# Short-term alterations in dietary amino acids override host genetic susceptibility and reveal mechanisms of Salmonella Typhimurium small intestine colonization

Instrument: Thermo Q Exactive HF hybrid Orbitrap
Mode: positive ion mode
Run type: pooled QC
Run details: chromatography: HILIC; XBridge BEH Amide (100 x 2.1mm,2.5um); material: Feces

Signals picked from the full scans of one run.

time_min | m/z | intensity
1.27 | 494.2596 | 4.4e5
1.27 | 404.2643 | 4.0e5
1.28 | 494.2960 | 8.4e5
1.28 | 418.2435 | 7.7e5
1.28 | 566.3172 | 6.0e5
1.28 | 478.2647 | 6.0e5
1.28 | 506.2961 | 5.8e5
1.28 | 330.2639 | 5.4e5
1.28 | 564.3016 | 5.2e5
1.28 | 271.1540 | 5.2e5
1.28 | 438.2334 | 4.8e5
1.28 | 584.3279 | 4.7e5
1.28 | 339.0533 | 4.2e5
1.28 | 306.3003 | 3.4e6
1.28 | 289.2737 | 3.1e6
1.28 | 295.2269 | 1.1e6
1.28 | 288.1806 | 8.1e5
1.28 | 350.2173 | 6.5e5
1.28 | 476.2855 | 5.9e5
1.28 | 550.3223 | 5.0e5
1.28 | 568.3330 | 4.7e5
1.28 | 490.2648 | 4.3e5
1.28 | 548.3067 | 4.1e5
1.28 | 322.1860 | 3.2e6
1.28 | 396.2228 | 1.5e6
1.28 | 350.3264 | 1.4e6
1.28 | 337.2347 | 1.3e6
1.28 | 113.0596 | 1.2e6
1.28 | 364.1965 | 1.1e6
1.28 | 304.1755 | 1.1e6
1.28 | 99.0443 | 1.0e6
1.28 | 492.2803 | 9.4e5
1.28 | 508.2755 | 8.7e5
1.28 | 522.2910 | 7.7e5
1.28 | 390.2122 | 7.7e5
1.28 | 410.2383 | 7.6e5
1.28 | 450.2334 | 6.6e5
1.28 | 209.1537 | 6.2e5
1.28 | 404.2278 | 5.8e5
1.28 | 311.1852 | 5.4e5
1.28 | 272.1856 | 4.8e5
1.28 | 582.3122 | 4.4e5
1.28 | 520.2755 | 4.3e5
1.28 | 181.1224 | 4.0e5
1.28 | 191.1795 | 4.0e5
1.28 | 311.2216 | 4.0e5
1.29 | 318.1911 | 3.4e6
1.29 | 387.1801 | 2.2e6
1.29 | 466.2647 | 1.7e6
1.29 | 306.1911 | 1.4e6
1.29 | 448.2541 | 1.1e6
1.29 | 109.1012 | 9.8e5
1.29 | 464.2491 | 9.0e5
1.29 | 367.2843 | 9.0e5
1.29 | 359.2903 | 8.3e5
1.29 | 432.2381 | 7.9e5
1.29 | 374.2173 | 6.6e5
1.29 | 195.1381 | 6.2e5
1.29 | 432.2592 | 5.7e5
1.29 | 556.2965 | 5.4e5
1.29 | 394.2072 | 5.1e5
1.29 | 339.2530 | 4.8e5
1.29 | 502.3738 | 4.8e5
1.29 | 293.2111 | 4.6e5
1.29 | 157.0860 | 4.6e5
1.29 | 462.2697 | 4.3e5
1.29 | 458.3475 | 4.2e5
1.29 | 118.0651 | 4.2e5
1.29 | 394.3527 | 4.1e5
1.29 | 360.2380 | 4.1e5
1.29 | 620.3640 | 4.1e5
1.29 | 295.1905 | 3.9e5
1.29 | 332.2794 | 1.9e6
1.29 | 198.1854 | 1.2e6
1.29 | 261.2213 | 9.9e5
1.29 | 376.1966 | 8.0e5
1.29 | 540.3017 | 7.1e5
1.29 | 121.1012 | 6.5e5
1.29 | 470.2597 | 6.2e5
1.29 | 123.1168 | 6.1e5
1.29 | 137.0962 | 6.1e5
1.29 | 360.2016 | 5.9e5
1.29 | 528.3016 | 5.1e5
1.29 | 356.2795 | 5.1e5
1.29 | 590.4262 | 4.4e5
1.29 | 283.1541 | 4.0e5
1.30 | 404.2068 | 3.2e6
1.30 | 380.2278 | 2.4e6
1.30 | 97.0650 | 2.1e6
1.30 | 482.2596 | 1.7e6
1.30 | 360.3107 | 9.5e5
1.30 | 422.2384 | 7.6e5
1.30 | 255.1591 | 7.5e5
1.30 | 158.1541 | 6.6e5
1.30 | 141.0911 | 6.0e5
1.30 | 153.0911 | 5.5e5
1.30 | 538.2860 | 4.4e5
1.30 | 482.4052 | 4.3e5
1.30 | 354.3365 | 4.2e5
1.30 | 125.0961 | 4.2e5
1.30 | 392.2278 | 2.9e6
1.30 | 111.0804 | 1.4e6
1.30 | 454.2646 | 1.4e6
1.30 | 95.0858 | 1.2e6
1.30 | 438.2698 | 5.4e5
1.30 | 319.1945 | 5.3e5
1.30 | 332.1703 | 4.9e5
1.30 | 546.4002 | 4.8e5
1.30 | 678.4784 | 4.2e5
1.31 | 228.1959 | 2.5e6
1.31 | 123.0804 | 2.0e6
1.31 | 171.1017 | 6.0e5
1.31 | 332.2067 | 5.1e5
1.31 | 634.4525 | 4.5e5
1.31 | 313.2372 | 4.3e5
1.31 | 438.3788 | 4.2e5
1.31 | 496.2752 | 4.1e5
1.31 | 105.0699 | 4.0e5
1.31 | 348.2016 | 1.2e6
1.31 | 364.2328 | 1.0e6
1.31 | 155.1067 | 6.8e5
1.31 | 599.2865 | 6.6e5
1.31 | 101.0598 | 6.5e5
1.31 | 394.2435 | 5.0e5
1.31 | 524.3067 | 4.5e5
1.31 | 593.2760 | 4.2e5
1.31 | 408.2590 | 4.2e5
1.31 | 127.0754 | 4.2e5
1.31 | 467.2683 | 4.0e5
1.32 | 488.2756 | 2.7e6
1.32 | 410.2207 | 1.8e6
1.32 | 450.2697 | 1.1e6
1.32 | 376.2329 | 9.6e5
1.32 | 320.2067 | 8.5e5
1.32 | 139.0755 | 5.1e5
1.32 | 277.2163 | 4.8e5
1.32 | 323.0583 | 4.4e5
1.32 | 628.1946 | 4.1e5
1.32 | 293.1958 | 6.1e5
1.32 | 350.1809 | 5.3e5
1.32 | 167.1068 | 5.2e5
1.32 | 109.0648 | 4.7e5
1.32 | 213.1122 | 4.4e5
1.32 | 346.1860 | 4.3e5
1.33 | 310.2224 | 4.6e5
1.33 | 272.2220 | 4.0e5
1.33 | 536.2728 | 3.9e5
1.33 | 274.1649 | 1.2e6
1.33 | 607.3492 | 1.1e6
1.33 | 272.1492 | 6.1e5
1.33 | 246.1701 | 5.4e5
1.34 | 609.3651 | 7.6e5
1.34 | 535.2704 | 8.2e5
1.34 | 320.1703 | 5.9e5
1.34 | 349.2736 | 4.9e5
1.35 | 211.1330 | 8.5e5
1.35 | 227.2006 | 4.8e5
1.35 | 368.0434 | 4.6e5
1.35 | 179.1068 | 4.4e5
1.35 | 260.1493 | 1.0e6
1.36 | 585.2709 | 5.6e5
1.36 | 564.2689 | 5.1e5
1.37 | 326.3781 | 2.4e6
1.37 | 352.1965 | 9.0e5
1.38 | 563.2654 | 1.6e6
1.38 | 391.2841 | 5.9e5
1.38 | 204.1232 | 5.7e5
1.38 | 366.2123 | 5.2e5
1.38 | 215.1279 | 4.1e5
1.38 | 278.1599 | 2.5e6
1.38 | 245.1941 | 1.3e6
1.38 | 171.1493 | 1.2e6
1.38 | 180.1020 | 9.3e5
1.38 | 255.1228 | 7.3e5
1.38 | 597.3543 | 7.0e5
1.38 | 266.1726 | 5.8e5
1.39 | 227.1836 | 1.1e6
1.39 | 115.0753 | 1.1e6
1.39 | 133.0860 | 7.9e5
1.39 | 292.1754 | 6.9e5
1.39 | 288.2282 | 4.2e5
1.39 | 332.3311 | 2.1e6
1.39 | 169.0860 | 1.8e6
1.39 | 151.0966 | 1.8e6
1.39 | 597.3649 | 7.8e5
1.39 | 252.2170 | 6.9e5
1.39 | 89.0601 | 6.6e5
1.39 | 249.1697 | 5.0e5
1.39 | 145.1224 | 4.7e5
1.39 | 384.2955 | 4.3e5
1.39 | 340.3574 | 8.2e5
1.39 | 324.2017 | 7.2e5
1.39 | 617.3312 | 6.2e5
1.40 | 336.2016 | 2.2e6
1.40 | 334.2668 | 5.3e5
1.40 | 355.2453 | 4.0e5
1.40 | 304.2999 | 2.7e6
1.41 | 262.1650 | 8.2e5
1.41 | 216.1960 | 6.6e5
1.41 | 348.2745 | 5.7e5
1.41 | 333.2635 | 2.6e6
1.41 | 212.1646 | 1.3e6
1.41 | 230.1752 | 1.1e6
1.41 | 199.1694 | 4.7e5
1.42 | 309.2272 | 1.9e6
1.42 | 338.3417 | 1.3e6
1.42 | 227.1279 | 8.4e5
1.42 | 218.1389 | 6.0e5
1.42 | 235.1694 | 5.7e5
1.42 | 165.0912 | 4.4e5
1.42 | 245.1385 | 4.2e5
1.42 | 183.1018 | 1.8e6
1.42 | 326.2537 | 7.7e5
1.43 | 346.3105 | 5.6e5
1.43 | 342.3731 | 1.0e6
1.43 | 390.3366 | 5.0e5
1.43 | 227.1642 | 4.4e5
1.44 | 216.1596 | 7.5e5
1.44 | 361.3139 | 9.2e5
1.45 | 198.1490 | 1.4e6
1.45 | 411.1915 | 8.2e5
1.45 | 655.2763 | 5.3e5
1.45 | 273.1671 | 4.9e5
1.46 | 946.5283 | 4.4e5
1.46 | 318.2792 | 2.3e6
1.46 | 303.1703 | 5.6e5
1.46 | 256.1544 | 3.5e6
1.46 | 134.0601 | 8.5e5
1.46 | 301.2122 | 7.3e5
1.46 | 348.3261 | 6.7e5
1.47 | 362.3051 | 1.3e6
1.47 | 295.2116 | 4.7e5
1.47 | 466.3528 | 3.9e5
1.48 | 230.2480 | 7.0e5
1.49 | 394.2259 | 3.2e6
1.49 | 392.2100 | 7.5e5
1.49 | 695.3074 | 6.4e5
1.49 | 496.3627 | 5.7e5
1.49 | 214.2530 | 4.8e5
1.49 | 184.1334 | 5.2e5
1.50 | 181.0261 | 5.9e5
1.51 | 320.2948 | 2.1e6
1.51 | 237.1697 | 1.8e6
1.51 | 532.3304 | 4.6e5
1.52 | 193.1436 | 8.1e5
1.53 | 309.2059 | 7.0e5
1.53 | 373.2738 | 4.7e5
1.53 | 562.3406 | 1.8e6
1.53 | 468.2627 | 8.4e5
1.53 | 362.2533 | 7.9e5
1.53 | 640.4414 | 6.9e5
1.53 | 165.0911 | 6.5e5
1.53 | 579.3903 | 6.5e5
1.53 | 429.3726 | 6.0e5
1.53 | 375.3294 | 5.6e5
1.53 | 386.3261 | 5.6e5
1.53 | 116.0706 | 4.7e5
1.53 | 300.2896 | 4.5e5
1.53 | 291.1954 | 4.5e5
1.53 | 355.2628 | 4.5e5
1.53 | 544.2941 | 4.2e5
1.53 | 483.3509 | 4.2e5
1.53 | 334.2739 | 2.1e6
1.53 | 598.4323 | 2.1e6
1.53 | 170.1176 | 1.3e6
1.53 | 478.2926 | 1.1e6
1.53 | 518.3242 | 1.1e6
1.53 | 494.3473 | 7.4e5
1.53 | 223.1540 | 7.1e5
1.53 | 470.3838 | 6.9e5
1.53 | 377.2087 | 6.5e5
1.53 | 468.3682 | 6.5e5
1.53 | 557.3615 | 6.2e5
1.53 | 364.3206 | 5.3e5
1.53 | 656.4362 | 4.3e5
1.53 | 561.3784 | 4.2e5
1.53 | 555.3460 | 4.2e5
1.53 | 439.3183 | 4.2e5
1.54 | 100.0758 | 2.8e6
1.54 | 568.3398 | 2.1e6
1.54 | 454.2926 | 1.2e6
1.54 | 430.3163 | 1.1e6
1.54 | 612.4104 | 1.0e6
1.54 | 342.3001 | 7.8e5
1.54 | 575.3360 | 7.8e5
1.54 | 348.9432 | 7.2e5
1.54 | 626.4261 | 6.0e5
1.54 | 285.2059 | 5.9e5
1.54 | 378.3001 | 5.9e5
1.54 | 344.2798 | 5.6e5
1.54 | 538.3197 | 5.0e5
1.54 | 292.2633 | 4.9e5
1.54 | 581.2855 | 4.1e5
1.54 | 406.3314 | 4.1e5
1.54 | 480.2778 | 3.5e6
1.54 | 548.3252 | 3.4e6
1.54 | 544.3398 | 2.9e6
1.54 | 86.8232 | 2.8e6
1.54 | 534.3458 | 2.8e6
1.54 | 482.3239 | 2.0e6
1.54 | 498.3786 | 1.9e6
1.54 | 484.3633 | 1.9e6
1.54 | 86.8240 | 1.5e6
1.54 | 591.3177 | 1.4e6
1.54 | 546.3095 | 1.1e6
1.54 | 436.3784 | 1.0e6
1.54 | 530.3145 | 8.7e5
1.54 | 401.3413 | 8.3e5
1.54 | 306.2426 | 8.1e5
1.54 | 640.4053 | 8.0e5
1.54 | 485.2872 | 7.9e5
1.54 | 345.6648 | 7.8e5
1.54 | 188.1282 | 7.4e5
1.54 | 480.3082 | 7.4e5
1.54 | 385.3462 | 6.4e5
1.54 | 628.4054 | 6.2e5
1.54 | 480.3320 | 6.2e5
1.54 | 428.2101 | 5.9e5
1.54 | 114.0913 | 5.8e5
1.54 | 562.3042 | 5.8e5
1.54 | 144.9822 | 5.4e5
1.54 | 614.3171 | 5.3e5
1.54 | 530.2976 | 5.3e5
1.54 | 383.3305 | 5.1e5
1.54 | 605.3334 | 5.0e5
1.54 | 599.2862 | 4.7e5
1.54 | 246.1523 | 4.5e5
1.54 | 375.1927 | 4.4e5
1.54 | 382.2588 | 4.3e5
1.54 | 345.6578 | 4.0e5
1.55 | 494.3241 | 1.7e6
1.55 | 459.1284 | 1.4e6
1.55 | 482.3473 | 1.2e6
1.55 | 171.1379 | 1.1e6
1.55 | 346.2921 | 9.8e5
1.55 | 642.4211 | 9.5e5
1.55 | 466.3164 | 7.6e5
1.55 | 648.3739 | 6.5e5
1.55 | 91.0545 | 6.3e5
1.55 | 412.3056 | 5.4e5
1.55 | 410.2900 | 5.4e5
1.55 | 548.3711 | 5.3e5
1.55 | 442.3524 | 5.2e5
1.55 | 87.0740 | 5.2e5
1.55 | 458.3475 | 5.2e5
1.55 | 374.3626 | 4.7e5
1.55 | 350.2685 | 4.5e5
1.55 | 591.3891 | 4.1e5
1.55 | 456.3318 | 2.2e6
1.55 | 348.2965 | 1.9e6
1.55 | 536.3251 | 1.3e6
1.55 | 468.3085 | 6.4e5
1.55 | 343.2953 | 6.1e5
1.55 | 489.1390 | 5.3e5
1.55 | 272.2583 | 4.4e5
1.55 | 526.3765 | 4.1e5
1.56 | 534.3094 | 2.9e6
1.56 | 593.3334 | 2.3e6
1.56 | 516.3002 | 1.9e6
1.56 | 529.2940 | 1.5e6
1.56 | 510.3555 | 1.2e6
1.56 | 546.3557 | 8.3e5
1.56 | 614.4264 | 6.0e5
1.56 | 88.0761 | 5.8e5
1.56 | 418.3316 | 5.2e5
1.56 | 578.3358 | 5.0e5
1.56 | 462.2673 | 4.6e5
1.56 | 540.3353 | 4.6e5
1.56 | 336.2895 | 4.4e5
1.56 | 189.1485 | 9.6e5
1.56 | 131.1624 | 7.6e5
1.56 | 542.3240 | 7.2e5
1.56 | 454.3527 | 6.1e5
1.56 | 503.3032 | 5.6e5
1.56 | 700.3372 | 4.9e5
1.56 | 417.3362 | 4.8e5
1.56 | 209.1384 | 4.8e5
1.56 | 155.1543 | 4.6e5
1.56 | 570.3457 | 4.4e5
1.56 | 416.2279 | 4.3e5
1.56 | 476.3069 | 4.1e5
1.56 | 92.0372 | 8.6e5
1.56 | 499.3200 | 7.0e5
1.56 | 428.3006 | 6.1e5
1.56 | 650.3901 | 5.2e5
1.57 | 998.5889 | 1.1e6
1.57 | 587.3726 | 6.3e5
1.57 | 400.2694 | 4.3e5
1.57 | 556.3302 | 1.1e6
1.58 | 402.2850 | 4.7e5
1.58 | 537.3285 | 4.7e5
1.58 | 997.5853 | 1.7e6
1.58 | 995.5693 | 1.2e6
1.58 | 573.3568 | 9.7e5
1.58 | 478.2624 | 7.4e5
1.59 | 580.3514 | 2.7e6
1.59 | 432.2803 | 5.1e5
1.59 | 1016.6268 | 4.9e5
1.59 | 129.3306 | 4.7e5
1.59 | 520.3305 | 6.9e5
